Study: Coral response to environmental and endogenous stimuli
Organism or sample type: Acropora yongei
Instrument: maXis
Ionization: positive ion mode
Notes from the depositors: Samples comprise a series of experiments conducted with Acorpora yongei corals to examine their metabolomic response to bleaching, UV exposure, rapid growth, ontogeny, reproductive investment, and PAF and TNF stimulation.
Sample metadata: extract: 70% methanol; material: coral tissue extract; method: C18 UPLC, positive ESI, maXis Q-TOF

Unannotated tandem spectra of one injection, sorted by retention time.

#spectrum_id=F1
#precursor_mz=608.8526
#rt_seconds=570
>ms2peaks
125.023: 0.132
151.041: 0.108
172.060: 0.101
200.881: 0.094
200.951: 1.000
226.954: 0.185
235.144: 0.094
242.944: 0.117
265.139: 0.112
269.996: 0.096
336.932: 0.214
384.863: 0.098
449.355: 0.094
455.319: 0.117
471.281: 0.098
478.344: 0.091
540.338: 0.092
604.341: 0.096

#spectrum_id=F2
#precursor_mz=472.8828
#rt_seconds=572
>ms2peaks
125.132: 0.192
158.971: 0.141
185.079: 0.171
200.953: 1.000
226.952: 0.153
248.886: 0.129
268.968: 0.201
270.979: 0.153
336.934: 0.210
389.319: 0.195
405.164: 0.144
405.341: 0.186
407.314: 0.129
429.425: 0.129
431.357: 0.213
470.218: 0.162
470.343: 0.144
470.390: 0.156

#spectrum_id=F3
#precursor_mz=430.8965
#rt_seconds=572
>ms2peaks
90.975: 0.126
107.046: 0.133
109.098: 0.102
127.114: 0.137
153.073: 0.115
158.963: 1.000
162.834: 0.144
163.151: 0.135
196.106: 0.117
226.951: 0.212
227.955: 0.102
284.047: 0.097
317.099: 0.102
321.783: 0.148
383.337: 0.199
384.332: 0.113
429.272: 0.093
429.305: 0.111

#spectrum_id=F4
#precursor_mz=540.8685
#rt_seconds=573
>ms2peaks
133.994: 0.148
158.963: 0.597
174.951: 0.169
184.078: 0.178
193.091: 0.160
200.953: 1.000
219.103: 0.145
226.950: 0.255
233.149: 0.187
265.953: 0.154
280.776: 0.208
305.244: 0.160
383.205: 0.193
401.300: 0.140
405.332: 0.184
503.373: 0.187
507.292: 0.140
539.332: 0.187

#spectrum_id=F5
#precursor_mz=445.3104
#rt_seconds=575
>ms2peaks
107.966: 0.269
133.064: 0.091
135.004: 0.099
158.965: 0.155
191.026: 0.099
200.955: 0.152
221.082: 0.135
238.910: 0.126
249.776: 0.091
316.268: 0.137
317.182: 0.126
377.316: 0.167
387.293: 0.140
389.293: 0.105
429.232: 0.146
430.251: 0.120
442.235: 0.167
443.313: 1.000

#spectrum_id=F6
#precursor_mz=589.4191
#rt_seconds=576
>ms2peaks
159.123: 0.312
191.111: 0.444
205.052: 0.344
232.170: 0.291
247.113: 0.270
298.912: 0.328
304.988: 0.270
336.929: 0.264
338.926: 0.264
387.179: 0.317
393.304: 0.508
457.330: 0.312
461.389: 0.344
524.321: 0.286
527.378: 0.264
586.416: 0.407
587.428: 1.000
587.863: 0.397

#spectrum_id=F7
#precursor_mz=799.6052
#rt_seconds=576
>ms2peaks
136.109: 0.051
184.076: 0.075
200.952: 0.104
226.952: 0.074
385.235: 0.045
430.925: 0.048
441.302: 0.067
442.298: 0.110
445.329: 1.000
445.416: 0.058
446.332: 0.355
447.336: 0.055
457.334: 0.056
525.305: 0.052
593.343: 0.055
659.554: 0.044
796.548: 0.064
796.632: 0.060

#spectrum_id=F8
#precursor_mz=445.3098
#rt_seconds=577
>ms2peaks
106.949: 0.191
150.130: 0.270
158.965: 0.289
162.938: 0.368
175.940: 0.177
192.133: 0.181
219.147: 0.200
226.948: 0.228
233.143: 0.172
242.061: 0.209
312.298: 0.209
334.782: 0.158
374.101: 0.088
378.967: 0.167
386.172: 0.172
429.136: 0.223
443.255: 0.172
443.306: 1.000

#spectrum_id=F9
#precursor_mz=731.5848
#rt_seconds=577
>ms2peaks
123.041: 0.059
158.961: 0.055
174.936: 0.068
199.057: 0.061
207.097: 0.065
320.952: 0.083
377.299: 1.000
378.304: 0.243
444.312: 0.056
457.326: 0.435
458.327: 0.259
459.322: 0.081
466.544: 0.096
525.314: 0.065
604.508: 0.079
626.902: 0.067
729.463: 0.058
729.501: 0.066

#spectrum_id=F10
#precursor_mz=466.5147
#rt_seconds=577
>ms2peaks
129.987: 1.000
151.107: 0.484
163.080: 0.570
163.113: 0.441
181.083: 0.613
214.258: 0.323
215.255: 0.527
242.282: 0.677
250.222: 0.549
261.095: 0.613
270.313: 0.473
282.265: 0.667
333.106: 0.344
373.201: 0.430
388.181: 0.355
444.328: 0.344
449.254: 0.484
464.513: 0.333

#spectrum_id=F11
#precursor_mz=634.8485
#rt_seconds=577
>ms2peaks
158.963: 0.238
226.951: 1.000
227.950: 0.070
252.880: 0.063
280.159: 0.061
362.927: 0.150
391.311: 0.065
457.323: 0.087
497.325: 0.066
499.332: 0.168
500.335: 0.082
501.335: 0.062
528.469: 0.067
557.398: 0.061
599.386: 0.069
613.435: 0.074
618.465: 0.061
631.473: 0.094

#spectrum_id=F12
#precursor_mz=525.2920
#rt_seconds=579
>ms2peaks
227.084: 0.057
251.117: 0.058
252.921: 0.075
256.268: 0.088
270.281: 0.065
287.188: 0.069
315.188: 0.067
320.863: 0.072
343.062: 0.057
362.942: 0.053
391.319: 0.053
454.785: 0.061
455.313: 0.069
457.275: 0.065
457.328: 1.000
458.325: 0.303
522.599: 0.106
523.596: 0.134

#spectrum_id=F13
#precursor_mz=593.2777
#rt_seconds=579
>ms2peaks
199.150: 0.134
216.923: 0.117
216.943: 0.117
226.948: 0.187
252.873: 0.119
338.294: 0.130
378.932: 0.132
388.173: 0.136
455.308: 0.163
456.305: 0.123
457.321: 1.000
458.327: 0.439
460.404: 0.125
489.380: 0.132
527.376: 0.142
573.437: 0.123
590.436: 0.144
591.459: 0.667

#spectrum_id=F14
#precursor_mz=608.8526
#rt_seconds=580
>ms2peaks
181.089: 0.174
200.952: 0.753
207.104: 0.162
226.951: 0.456
265.972: 0.188
336.928: 1.000
337.921: 0.159
347.199: 0.200
362.941: 0.182
364.940: 0.177
404.912: 0.382
422.345: 0.168
447.899: 0.159
463.354: 0.209
472.903: 0.197
539.374: 0.168
545.403: 0.174
606.452: 0.288

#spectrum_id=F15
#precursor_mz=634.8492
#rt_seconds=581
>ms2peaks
90.976: 0.054
158.964: 0.125
163.076: 0.051
207.104: 0.059
226.952: 1.000
227.950: 0.079
227.971: 0.054
235.127: 0.053
242.930: 0.051
251.128: 0.052
294.936: 0.075
306.893: 0.053
353.935: 0.066
362.929: 0.206
466.549: 0.057
547.401: 0.053
631.455: 0.059
632.455: 0.102

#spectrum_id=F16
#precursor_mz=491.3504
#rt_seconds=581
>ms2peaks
148.046: 0.702
158.962: 0.851
161.107: 0.716
216.917: 0.671
226.947: 0.597
230.928: 0.627
239.237: 1.000
288.912: 0.656
295.027: 0.970
337.173: 0.731
392.311: 0.821
433.287: 0.671
449.316: 0.776
451.377: 0.656
472.363: 0.955
474.351: 0.612
489.351: 0.910
489.363: 0.687

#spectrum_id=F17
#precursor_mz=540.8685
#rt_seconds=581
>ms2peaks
129.987: 0.150
135.004: 0.155
158.966: 0.133
169.160: 0.120
173.073: 0.168
200.953: 1.000
226.954: 0.138
242.945: 0.118
243.063: 0.125
279.136: 0.135
308.002: 0.125
310.947: 0.113
321.150: 0.138
457.331: 0.128
471.326: 0.113
473.359: 0.123
484.280: 0.143
505.428: 0.125

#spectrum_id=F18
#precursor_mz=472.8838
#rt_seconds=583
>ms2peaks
135.078: 0.115
136.083: 0.109
165.097: 0.106
183.102: 0.111
200.096: 0.121
200.952: 1.000
201.952: 0.192
208.944: 0.115
217.114: 0.115
226.956: 0.115
227.954: 0.115
268.936: 0.117
360.336: 0.109
380.924: 0.136
405.331: 0.106
406.253: 0.123
470.328: 0.167
471.340: 0.378

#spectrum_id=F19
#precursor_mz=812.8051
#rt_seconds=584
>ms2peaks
150.128: 0.163
184.082: 0.198
226.952: 0.241
242.944: 0.198
265.969: 0.206
270.977: 0.291
325.168: 0.169
336.926: 1.000
339.028: 0.174
391.324: 0.172
401.935: 0.189
404.914: 0.433
413.259: 0.163
442.300: 0.154
472.899: 0.227
541.386: 0.294
764.377: 0.154
768.427: 0.163

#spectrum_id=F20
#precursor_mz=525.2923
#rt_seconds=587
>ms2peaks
117.066: 0.069
129.988: 0.076
153.089: 0.064
169.832: 0.083
170.117: 0.071
187.027: 0.067
252.882: 0.075
270.274: 0.084
391.312: 0.111
392.323: 0.069
455.929: 0.101
457.322: 1.000
458.326: 0.302
459.334: 0.188
522.595: 0.137
523.287: 0.079
523.603: 0.072
525.289: 0.132

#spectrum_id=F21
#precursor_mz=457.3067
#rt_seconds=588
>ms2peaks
107.966: 0.290
133.100: 0.347
185.886: 0.331
187.033: 0.371
200.951: 0.524
205.044: 0.524
211.135: 0.403
235.091: 0.436
236.103: 0.532
293.178: 0.411
351.134: 0.460
387.875: 0.331
389.106: 0.452
391.009: 0.282
391.323: 1.000
415.354: 0.524
421.195: 0.460
455.285: 0.403

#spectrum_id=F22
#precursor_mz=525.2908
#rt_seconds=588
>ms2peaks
121.922: 0.239
125.098: 0.210
158.967: 0.216
215.033: 0.177
252.883: 0.282
255.924: 0.161
305.143: 0.184
320.881: 0.197
391.310: 0.367
392.316: 0.171
455.293: 0.226
457.323: 1.000
458.335: 0.298
460.351: 0.177
461.810: 0.193
522.605: 0.413
523.270: 0.184
523.599: 0.262

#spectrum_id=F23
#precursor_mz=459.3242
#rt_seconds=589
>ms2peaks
105.069: 0.362
120.990: 0.397
135.079: 0.356
184.880: 0.121
190.920: 0.264
205.065: 0.293
241.125: 0.264
241.836: 0.167
250.107: 0.299
284.263: 0.121
331.178: 0.184
391.291: 0.236
391.327: 0.328
392.319: 0.144
393.202: 0.287
454.413: 0.161
456.294: 0.253
457.321: 1.000

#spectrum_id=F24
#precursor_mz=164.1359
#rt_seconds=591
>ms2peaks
107.071: 0.113
108.083: 0.129
115.050: 0.115
118.059: 0.099
120.078: 0.115
121.086: 0.175
132.067: 0.103
134.094: 0.684
135.102: 1.000
136.079: 0.072
136.109: 0.300
142.983: 0.068
146.098: 0.107
148.087: 0.107
148.111: 0.246
149.119: 0.187

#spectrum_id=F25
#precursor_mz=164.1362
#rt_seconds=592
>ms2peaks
91.059: 0.079
101.962: 0.091
107.073: 0.209
118.063: 0.074
120.081: 0.222
121.090: 0.296
132.077: 0.091
134.096: 0.849
135.103: 1.000
136.106: 0.514
147.107: 0.115
148.112: 0.237
149.117: 0.274
150.894: 0.031

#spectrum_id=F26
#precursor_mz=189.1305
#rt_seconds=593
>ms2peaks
106.907: 0.114
108.906: 0.101
118.960: 0.094
120.079: 0.127
124.078: 0.104
131.066: 0.132
134.097: 0.868
135.104: 0.117
146.090: 0.218
148.115: 0.153
149.119: 1.000
150.120: 0.057
156.064: 0.140
160.115: 0.109
161.055: 0.146
172.104: 0.190
175.135: 0.057

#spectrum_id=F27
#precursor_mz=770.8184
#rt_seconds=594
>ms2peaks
140.957: 0.080
158.963: 0.101
226.951: 1.000
243.947: 0.135
251.083: 0.083
277.140: 0.080
294.938: 0.225
295.946: 0.097
345.160: 0.078
362.929: 0.429
363.934: 0.174
379.220: 0.097
430.916: 0.342
432.901: 0.082
498.900: 0.147
634.888: 0.092
709.537: 0.093
768.595: 0.203

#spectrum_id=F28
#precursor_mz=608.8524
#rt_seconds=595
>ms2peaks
184.065: 0.166
200.951: 1.000
226.950: 0.584
227.949: 0.148
243.087: 0.177
257.889: 0.183
265.961: 0.543
281.130: 0.151
335.052: 0.157
336.924: 0.863
338.954: 0.154
404.920: 0.276
407.311: 0.163
419.348: 0.256
471.355: 0.201
574.518: 0.212
602.832: 0.172
606.507: 0.166

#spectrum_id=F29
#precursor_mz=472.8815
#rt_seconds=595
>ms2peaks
135.052: 0.117
196.209: 0.138
197.979: 0.104
200.951: 1.000
226.950: 0.261
243.944: 0.158
265.957: 0.240
268.945: 0.099
270.962: 0.091
272.981: 0.123
310.984: 0.108
336.932: 0.095
405.289: 0.134
407.352: 0.235
414.289: 0.145
429.116: 0.117
471.289: 0.151
471.338: 0.166

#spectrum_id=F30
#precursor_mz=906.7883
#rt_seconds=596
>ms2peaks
226.950: 0.819
259.909: 0.203
294.935: 0.242
362.926: 0.635
379.067: 0.190
420.889: 0.215
430.908: 1.000
431.915: 0.212
471.211: 0.175
476.400: 0.181
498.897: 0.666
499.899: 0.350
566.885: 0.503
617.485: 0.215
634.854: 0.334
702.866: 0.178
768.578: 0.313
769.616: 0.178

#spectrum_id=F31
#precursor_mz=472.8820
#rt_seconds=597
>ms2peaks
134.997: 0.099
158.964: 0.083
197.978: 0.094
198.970: 0.065
200.855: 0.090
200.952: 1.000
201.954: 0.077
202.954: 0.103
239.969: 0.067
265.970: 0.068
270.972: 0.068
337.919: 0.075
372.989: 0.077
415.363: 0.080
420.501: 0.086
427.106: 0.093
470.390: 0.088
471.337: 0.135

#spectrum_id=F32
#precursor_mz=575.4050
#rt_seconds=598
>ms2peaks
107.972: 0.697
158.960: 0.566
161.132: 0.505
166.925: 0.586
226.947: 0.596
242.930: 0.647
261.253: 0.525
301.207: 0.950
306.892: 0.808
346.252: 0.566
378.933: 0.576
442.310: 0.576
505.386: 0.566
513.381: 0.566
557.424: 1.000
572.444: 0.758
573.404: 0.586
573.442: 0.919

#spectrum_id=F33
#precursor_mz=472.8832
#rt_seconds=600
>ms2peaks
153.828: 0.066
158.964: 0.068
200.951: 0.625
226.951: 0.141
242.914: 0.060
251.197: 0.061
267.059: 0.055
268.948: 0.067
269.030: 0.055
311.933: 0.060
335.734: 0.065
336.935: 0.057
378.917: 0.054
403.081: 0.083
405.327: 0.106
406.342: 0.066
407.306: 0.068
471.341: 1.000

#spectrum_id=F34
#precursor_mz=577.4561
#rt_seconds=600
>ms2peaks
121.102: 0.606
158.967: 0.492
193.119: 0.467
193.152: 0.525
211.086: 0.508
217.114: 0.525
226.954: 0.467
239.971: 0.525
248.884: 0.549
275.163: 0.508
306.892: 0.500
319.269: 0.467
372.166: 0.451
529.423: 0.787
543.319: 0.475
573.371: 0.443
574.440: 0.435
575.456: 1.000

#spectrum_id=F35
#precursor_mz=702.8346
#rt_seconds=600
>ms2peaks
129.987: 0.040
158.966: 0.087
226.869: 0.052
226.952: 1.000
227.955: 0.048
265.965: 0.044
294.938: 0.159
296.961: 0.040
362.927: 0.290
430.910: 0.077
431.326: 0.040
433.929: 0.038
443.332: 0.040
472.908: 0.054
473.354: 0.046
500.816: 0.040
640.870: 0.038
699.486: 0.069

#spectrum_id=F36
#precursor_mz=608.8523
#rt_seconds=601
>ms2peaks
158.964: 0.218
200.952: 1.000
226.948: 0.310
227.959: 0.170
243.026: 0.154
265.969: 0.191
336.929: 0.728
362.924: 0.245
378.318: 0.159
404.913: 0.518
420.359: 0.170
471.341: 0.358
473.276: 0.159
474.927: 0.199
520.500: 0.172
539.331: 0.213
540.392: 0.170
543.297: 0.156

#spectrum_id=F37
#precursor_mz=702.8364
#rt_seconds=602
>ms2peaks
158.966: 0.123
184.087: 0.056
226.951: 1.000
227.951: 0.074
228.959: 0.042
294.942: 0.236
311.185: 0.050
323.140: 0.048
362.926: 0.341
363.936: 0.045
364.933: 0.056
405.330: 0.043
430.913: 0.100
430.995: 0.041
431.924: 0.073
519.507: 0.059
631.484: 0.050
638.449: 0.048

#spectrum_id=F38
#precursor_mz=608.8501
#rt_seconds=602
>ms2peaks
200.952: 1.000
201.949: 0.218
226.948: 0.167
242.927: 0.167
257.140: 0.173
265.963: 0.419
269.338: 0.164
336.926: 0.516
362.925: 0.241
391.312: 0.181
404.919: 0.459
406.347: 0.167
427.306: 0.164
473.361: 0.164
514.885: 0.207
519.384: 0.193
573.444: 0.184
606.902: 0.190

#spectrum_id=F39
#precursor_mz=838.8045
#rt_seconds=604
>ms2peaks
158.962: 0.226
226.950: 0.598
227.946: 0.103
242.923: 0.150
261.117: 0.103
262.256: 0.133
294.931: 0.180
320.121: 0.105
362.926: 0.588
430.912: 1.000
439.011: 0.107
498.900: 0.451
530.868: 0.107
566.890: 0.203
589.433: 0.103
634.868: 0.246
650.864: 0.107
771.864: 0.111

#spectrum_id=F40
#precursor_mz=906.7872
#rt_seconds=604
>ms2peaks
158.961: 0.123
197.079: 0.155
226.950: 1.000
228.947: 0.113
293.096: 0.107
294.943: 0.288
362.923: 0.539
364.938: 0.125
376.324: 0.113
430.911: 0.855
431.908: 0.131
498.899: 0.483
501.993: 0.113
566.888: 0.336
567.894: 0.111
601.189: 0.119
634.874: 0.183
706.949: 0.109

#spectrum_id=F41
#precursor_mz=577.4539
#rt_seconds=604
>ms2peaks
123.140: 0.606
131.082: 0.477
158.963: 0.761
169.099: 0.477
191.110: 0.514
200.951: 0.569
223.092: 0.486
226.939: 0.505
239.965: 0.514
292.173: 0.716
304.156: 0.541
447.341: 0.505
461.347: 0.459
515.880: 0.495
545.391: 0.606
575.430: 0.936
575.450: 0.688
575.470: 1.000

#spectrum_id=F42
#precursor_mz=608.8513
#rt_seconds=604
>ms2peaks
200.951: 1.000
226.950: 0.285
228.956: 0.085
265.959: 0.147
266.885: 0.100
266.973: 0.102
267.969: 0.114
270.978: 0.097
279.153: 0.089
283.268: 0.093
336.923: 0.131
475.357: 0.100
479.366: 0.113
541.374: 0.094
572.781: 0.091
575.466: 0.088
606.435: 0.181
606.534: 0.096

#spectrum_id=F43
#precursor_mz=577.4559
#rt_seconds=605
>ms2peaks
90.980: 0.532
106.952: 0.468
170.107: 0.460
174.958: 0.500
200.953: 0.653
226.944: 0.831
238.908: 0.484
241.183: 0.540
243.973: 0.589
287.122: 0.460
331.199: 0.492
433.328: 0.516
475.420: 1.000
517.298: 0.548
521.134: 0.492
575.356: 0.726
575.415: 0.556
575.428: 0.855

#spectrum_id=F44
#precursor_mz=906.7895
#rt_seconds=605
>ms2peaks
158.962: 0.177
216.918: 0.187
226.948: 0.509
294.942: 0.206
295.167: 0.180
362.925: 0.374
379.034: 0.174
430.909: 1.000
467.534: 0.187
498.900: 0.588
515.869: 0.171
566.890: 0.275
577.107: 0.177
589.450: 0.168
605.885: 0.171
634.862: 0.386
702.858: 0.263
829.309: 0.228

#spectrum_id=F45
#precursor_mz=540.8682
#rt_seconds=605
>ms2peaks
107.969: 0.248
129.984: 0.172
132.964: 0.209
161.090: 0.192
164.095: 0.149
187.029: 0.192
200.950: 1.000
224.884: 0.159
226.947: 0.152
278.182: 0.156
289.203: 0.156
308.152: 0.166
340.158: 0.199
347.249: 0.172
360.872: 0.169
383.323: 0.162
538.251: 0.199
539.362: 0.265

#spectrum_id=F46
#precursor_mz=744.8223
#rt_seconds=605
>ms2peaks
184.069: 0.217
200.948: 0.214
226.948: 1.000
336.922: 0.226
338.922: 0.182
362.915: 0.197
376.929: 0.167
401.933: 0.337
404.911: 0.469
469.934: 0.176
472.892: 0.736
472.993: 0.240
540.370: 0.214
540.885: 0.352
599.874: 0.182
608.878: 0.246
674.426: 0.188
675.802: 0.217

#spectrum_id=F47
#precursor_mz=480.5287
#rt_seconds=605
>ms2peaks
133.104: 0.611
135.113: 0.819
140.956: 0.694
171.131: 0.639
177.100: 0.625
190.922: 0.583
200.947: 0.903
221.124: 0.819
242.040: 0.667
253.084: 0.861
256.292: 0.792
270.319: 0.805
277.164: 0.597
337.367: 0.708
349.035: 0.694
355.336: 0.583
391.168: 0.625
445.198: 1.000

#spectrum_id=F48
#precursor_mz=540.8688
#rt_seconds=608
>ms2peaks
129.985: 0.186
135.006: 0.146
139.074: 0.215
156.060: 0.172
180.121: 0.172
200.953: 1.000
203.136: 0.149
226.955: 0.298
266.962: 0.158
266.988: 0.146
292.874: 0.172
320.868: 0.172
336.926: 0.667
337.086: 0.169
339.080: 0.160
475.383: 0.172
502.506: 0.160
538.385: 0.158

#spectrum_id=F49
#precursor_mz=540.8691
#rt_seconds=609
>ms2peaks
90.976: 0.108
135.000: 0.141
151.076: 0.119
158.108: 0.112
158.962: 0.127
200.954: 1.000
201.955: 0.121
211.099: 0.116
226.953: 0.233
233.188: 0.112
237.137: 0.119
253.123: 0.180
325.172: 0.119
336.943: 0.136
447.914: 0.132
473.351: 0.156
498.296: 0.138
503.391: 0.127

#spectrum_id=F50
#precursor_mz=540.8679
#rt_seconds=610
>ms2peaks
129.983: 0.231
153.050: 0.100
158.962: 0.291
197.980: 0.147
200.951: 1.000
226.952: 0.215
266.963: 0.131
268.938: 0.142
269.865: 0.129
361.929: 0.131
385.178: 0.144
397.346: 0.100
405.328: 0.118
473.433: 0.115
474.368: 0.115
487.369: 0.102
508.305: 0.123
513.383: 0.147

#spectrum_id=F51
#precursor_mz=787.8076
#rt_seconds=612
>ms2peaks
107.967: 0.176
158.967: 0.228
184.075: 0.187
226.950: 1.000
249.170: 0.205
297.995: 0.184
310.900: 0.173
311.917: 0.170
362.935: 0.196
379.916: 0.213
405.317: 0.182
431.908: 0.222
472.886: 0.202
514.880: 0.196
648.427: 0.190
655.475: 0.196
784.545: 0.167
784.618: 0.196

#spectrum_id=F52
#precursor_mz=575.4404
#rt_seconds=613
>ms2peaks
90.978: 0.731
129.987: 0.500
155.102: 0.683
192.144: 0.510
205.121: 0.568
212.080: 0.548
230.930: 0.538
263.194: 0.538
301.903: 0.490
304.985: 0.577
344.222: 0.500
417.318: 0.500
425.308: 0.596
441.859: 0.548
445.329: 0.577
505.412: 0.529
572.876: 0.481
573.447: 1.000

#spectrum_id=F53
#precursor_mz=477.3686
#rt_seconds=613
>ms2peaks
135.006: 0.595
161.019: 0.547
202.963: 0.619
203.068: 0.595
226.953: 0.512
238.923: 0.357
251.121: 0.488
273.061: 0.226
274.177: 0.476
343.138: 0.440
365.290: 0.452
371.152: 0.345
377.184: 0.488
475.284: 0.536
475.332: 1.000
475.391: 0.631
475.504: 0.417

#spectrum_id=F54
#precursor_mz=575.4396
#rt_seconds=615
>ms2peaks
90.978: 0.304
135.004: 0.356
158.964: 0.577
181.089: 0.268
200.955: 0.304
219.140: 0.258
226.950: 0.263
234.923: 0.402
289.217: 0.258
301.215: 0.268
306.882: 0.283
336.922: 0.278
419.362: 0.268
431.302: 0.273
476.416: 0.433
503.417: 0.304
511.329: 0.268
573.457: 1.000

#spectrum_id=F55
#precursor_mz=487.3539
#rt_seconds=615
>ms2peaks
144.927: 0.391
158.958: 0.536
162.949: 0.573
186.920: 0.373
200.953: 0.491
216.921: 0.427
226.954: 0.646
230.932: 0.364
233.084: 0.345
417.091: 0.600
417.168: 0.400
419.346: 0.345
421.464: 0.509
421.934: 0.518
444.822: 0.455
485.205: 0.409
485.357: 1.000
485.374: 0.682

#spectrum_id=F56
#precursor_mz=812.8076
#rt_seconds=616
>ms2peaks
200.955: 0.166
226.949: 0.479
291.086: 0.168
294.943: 0.150
404.912: 0.224
419.345: 1.000
430.919: 0.187
469.945: 0.221
472.892: 0.339
515.881: 0.155
537.914: 0.245
538.905: 0.166
540.887: 0.413
542.932: 0.161
582.862: 0.158
605.859: 0.153
608.878: 0.171
671.395: 0.158

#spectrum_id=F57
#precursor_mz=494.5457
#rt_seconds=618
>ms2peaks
127.071: 0.462
133.102: 0.462
135.121: 0.634
158.964: 0.591
195.095: 0.602
214.257: 0.505
215.176: 0.430
226.949: 1.000
242.282: 0.580
269.022: 0.537
309.125: 0.419
315.035: 0.398
325.032: 0.387
334.206: 0.548
357.138: 0.677
385.178: 0.452
404.286: 0.441
492.561: 0.613

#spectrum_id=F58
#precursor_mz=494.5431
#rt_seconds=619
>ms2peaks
113.094: 0.386
113.134: 0.523
119.087: 0.386
125.096: 0.468
158.964: 1.000
181.078: 0.358
189.152: 0.477
226.216: 0.349
226.957: 0.413
242.287: 0.468
270.315: 0.413
323.157: 0.468
349.228: 0.542
410.942: 0.340
439.272: 0.404
441.218: 0.376
491.938: 0.358
492.559: 0.578

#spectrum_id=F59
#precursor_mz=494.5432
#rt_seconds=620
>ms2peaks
109.103: 0.649
135.115: 1.000
137.098: 0.468
137.142: 0.523
153.125: 0.405
158.955: 0.496
211.159: 0.415
226.953: 0.496
242.279: 0.432
243.293: 0.369
270.335: 0.396
357.147: 0.604
402.403: 0.333
415.211: 0.378
439.277: 0.352
476.273: 0.478
491.304: 0.396
492.969: 0.451

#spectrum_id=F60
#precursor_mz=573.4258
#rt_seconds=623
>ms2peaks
104.994: 0.409
134.056: 0.387
189.156: 0.460
204.108: 0.409
216.925: 0.365
216.954: 0.423
217.007: 0.401
226.951: 1.000
231.180: 0.445
234.975: 0.387
252.872: 0.394
379.911: 0.409
403.306: 0.394
442.884: 0.423
445.367: 0.591
516.435: 0.379
570.396: 0.372
571.435: 0.576

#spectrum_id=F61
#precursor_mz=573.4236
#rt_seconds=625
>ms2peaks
123.046: 0.485
175.949: 0.636
180.104: 0.606
195.116: 0.485
200.952: 0.525
226.957: 0.596
233.022: 0.566
273.179: 0.505
310.932: 0.555
403.326: 0.859
431.338: 0.515
435.377: 0.888
484.354: 0.515
503.456: 0.566
555.471: 0.616
570.430: 0.505
571.305: 0.515
571.413: 1.000

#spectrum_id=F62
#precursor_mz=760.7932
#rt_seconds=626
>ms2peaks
184.081: 0.208
226.951: 1.000
249.119: 0.154
263.251: 0.154
294.950: 0.176
352.898: 0.264
362.925: 0.198
363.192: 0.160
418.285: 0.170
430.915: 0.201
494.569: 0.462
495.575: 0.434
566.903: 0.173
583.890: 0.167
608.885: 0.167
645.506: 0.176
656.826: 0.157
758.535: 0.154

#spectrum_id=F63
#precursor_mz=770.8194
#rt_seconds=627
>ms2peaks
107.968: 0.071
158.964: 0.069
226.952: 1.000
227.951: 0.088
228.954: 0.062
294.943: 0.166
362.923: 0.683
363.928: 0.078
392.923: 0.065
401.925: 0.062
430.908: 0.393
431.906: 0.064
447.366: 0.065
498.886: 0.171
566.894: 0.065
590.357: 0.066
706.447: 0.065
768.565: 0.090

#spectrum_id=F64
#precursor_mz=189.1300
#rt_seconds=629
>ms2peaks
92.053: 0.091
117.065: 0.094
134.096: 1.000
135.102: 0.152
144.074: 0.188
145.086: 0.062
149.117: 0.372
150.123: 0.117
151.080: 0.070
160.112: 0.208
172.109: 0.158
174.120: 0.235
175.110: 0.062
187.121: 0.152

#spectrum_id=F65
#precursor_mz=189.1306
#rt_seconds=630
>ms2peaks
107.090: 0.214
121.083: 0.146
133.087: 0.091
133.947: 0.126
134.096: 1.000
135.099: 0.140
136.109: 0.143
145.089: 0.111
146.086: 0.202
147.096: 0.149
149.119: 0.553
150.123: 0.196
159.093: 0.143
160.109: 0.178
172.079: 0.132
173.117: 0.135
174.121: 0.155
175.137: 0.117

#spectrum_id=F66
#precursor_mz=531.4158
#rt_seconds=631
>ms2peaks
158.965: 1.000
159.974: 0.290
183.169: 0.207
200.943: 0.229
207.094: 0.290
217.119: 0.223
218.918: 0.279
226.951: 0.592
230.933: 0.257
353.836: 0.229
362.919: 0.207
393.327: 0.313
394.290: 0.223
431.357: 0.235
449.938: 0.262
528.396: 0.229
529.386: 0.212
529.421: 0.262

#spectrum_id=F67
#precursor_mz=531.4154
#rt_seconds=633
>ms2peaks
117.071: 0.167
158.960: 0.311
160.973: 0.184
191.069: 0.187
226.946: 1.000
227.958: 0.160
393.287: 0.247
395.029: 0.288
396.197: 0.147
417.373: 0.164
445.386: 0.207
457.381: 0.211
469.385: 0.167
490.089: 0.167
498.327: 0.157
529.330: 0.207
529.393: 0.181
529.425: 0.264

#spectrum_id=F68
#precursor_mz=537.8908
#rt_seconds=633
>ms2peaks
129.987: 0.186
137.060: 0.179
147.114: 0.176
158.959: 0.226
197.972: 0.349
200.953: 0.579
226.953: 0.255
250.189: 0.195
251.133: 0.186
251.161: 0.176
277.181: 1.000
278.178: 0.201
322.208: 0.226
333.951: 0.182
336.924: 0.277
404.911: 0.195
406.207: 0.192
535.431: 0.176

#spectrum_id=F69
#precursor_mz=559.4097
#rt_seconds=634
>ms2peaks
90.981: 0.435
155.141: 0.517
158.967: 0.459
175.113: 0.484
200.953: 0.459
216.919: 0.984
218.914: 0.467
226.954: 0.590
226.986: 0.426
257.027: 0.426
336.927: 0.393
357.134: 0.484
423.200: 0.426
491.276: 0.525
500.882: 0.484
505.399: 0.418
557.410: 0.640
557.451: 1.000

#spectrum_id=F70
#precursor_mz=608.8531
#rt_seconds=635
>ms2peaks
129.987: 0.272
132.985: 0.145
158.962: 0.232
164.160: 0.161
200.951: 1.000
226.950: 0.517
234.163: 0.133
263.794: 0.128
265.964: 0.133
269.295: 0.133
270.976: 0.137
336.932: 0.173
362.912: 0.137
547.134: 0.135
560.463: 0.135
605.513: 0.256
606.292: 0.163
606.514: 0.254

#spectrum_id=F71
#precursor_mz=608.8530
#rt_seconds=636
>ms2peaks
129.988: 0.094
158.962: 0.308
200.952: 1.000
205.003: 0.100
226.953: 0.174
265.956: 0.198
269.013: 0.111
294.949: 0.116
336.927: 0.159
378.916: 0.123
418.393: 0.129
430.889: 0.118
432.356: 0.134
539.436: 0.096
565.498: 0.121
571.449: 0.103
605.510: 0.248
606.512: 0.147

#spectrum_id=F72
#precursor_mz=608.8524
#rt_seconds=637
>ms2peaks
129.984: 0.195
150.135: 0.169
158.963: 0.302
200.950: 1.000
201.950: 0.174
226.949: 0.546
242.927: 0.203
265.962: 0.439
271.117: 0.160
311.929: 0.186
317.245: 0.174
336.923: 0.497
362.919: 0.206
405.353: 0.174
426.889: 0.177
573.451: 0.209
605.524: 0.224
606.501: 0.241

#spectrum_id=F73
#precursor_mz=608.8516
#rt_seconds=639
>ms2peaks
107.967: 0.171
135.002: 0.130
158.943: 0.142
158.965: 0.514
200.953: 0.702
226.953: 0.408
265.961: 0.291
268.941: 0.227
294.945: 0.156
336.930: 1.000
362.943: 0.176
375.900: 0.144
404.922: 0.381
422.887: 0.137
425.856: 0.130
589.024: 0.135
606.433: 0.130
606.515: 0.159

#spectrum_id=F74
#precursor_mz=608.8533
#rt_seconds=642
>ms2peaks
55.055: 0.090
172.982: 0.090
197.974: 0.101
200.950: 1.000
205.051: 0.104
226.950: 0.324
232.902: 0.088
249.149: 0.098
265.960: 0.127
268.973: 0.090
304.969: 0.125
336.925: 0.174
563.489: 0.098
605.502: 0.189
605.554: 0.107
605.907: 0.130
606.269: 0.091
606.509: 0.156
